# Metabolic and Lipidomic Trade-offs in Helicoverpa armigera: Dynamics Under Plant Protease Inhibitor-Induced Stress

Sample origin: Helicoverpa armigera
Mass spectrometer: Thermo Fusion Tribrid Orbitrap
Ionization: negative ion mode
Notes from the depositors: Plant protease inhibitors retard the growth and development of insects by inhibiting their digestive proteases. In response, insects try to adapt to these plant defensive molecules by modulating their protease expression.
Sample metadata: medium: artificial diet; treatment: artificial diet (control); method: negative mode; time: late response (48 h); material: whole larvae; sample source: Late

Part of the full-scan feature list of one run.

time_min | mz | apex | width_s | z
4.83 | 626.3212 | 9.7e3 | 16 | -
4.86 | 745.4539 | 2.6e4 | 16 | 1
4.86 | 837.4025 | 2.2e4 | 14 | 1
4.86 | 658.4312 | 2.2e4 | 16 | -
4.86 | 701.4639 | 1.8e4 | 12 | -
4.86 | 631.4008 | 1.5e4 | 11 | -
4.89 | 723.4093 | 3.2e4 | 16 | 1
4.89 | 759.3860 | 2.1e4 | 16 | 1
4.89 | 739.4548 | 1.7e4 | 16 | -
4.89 | 543.1778 | 1.4e4 | 29 | -
4.89 | 611.1654 | 1.3e4 | 27 | -
4.89 | 762.2960 | 1.1e4 | 12 | 1
4.89 | 679.1529 | 9.6e3 | 23 | -
4.95 | 407.2027 | 2.4e4 | 23 | -
4.95 | 813.4105 | 1.6e4 | 14 | 1
4.95 | 714.4049 | 1.5e4 | 18 | -
4.95 | 304.9139 | 1.2e4 | 114 | -
4.95 | 437.2579 | 1.0e4 | 25 | -
4.98 | 740.4387 | 6.9e4 | 16 | 1
4.98 | 339.2152 | 6.3e4 | 25 | 1
4.98 | 671.2682 | 6.1e4 | 12 | 1
4.98 | 489.2777 | 3.7e4 | 18 | 1
4.98 | 949.6051 | 2.6e4 | 12 | 1
4.98 | 462.8789 | 2.6e4 | 194 | -
4.98 | 927.6573 | 2.5e4 | 14 | 1
4.98 | 725.4391 | 2.0e4 | 16 | 1
4.98 | 637.4693 | 1.8e4 | 29 | 1
4.98 | 779.4511 | 1.7e4 | 7 | -
4.98 | 775.3058 | 1.7e4 | 11 | -
4.98 | 451.2832 | 1.5e4 | 18 | -
4.98 | 532.8659 | 1.3e4 | 109 | -
4.98 | 788.5086 | 1.0e4 | 30 | 1
4.98 | 372.9013 | 9.9e3 | 87 | -
5.01 | 372.1245 | 8.0e4 | 20 | 1
5.01 | 653.4277 | 7.6e4 | 14 | 1
5.01 | 698.2874 | 7.2e4 | 12 | 1
5.01 | 472.3645 | 5.6e4 | 14 | 1
5.01 | 538.3334 | 3.2e4 | 13 | 1
5.01 | 763.2039 | 3.0e4 | 14 | 1
5.01 | 716.4877 | 2.9e4 | 30 | 1
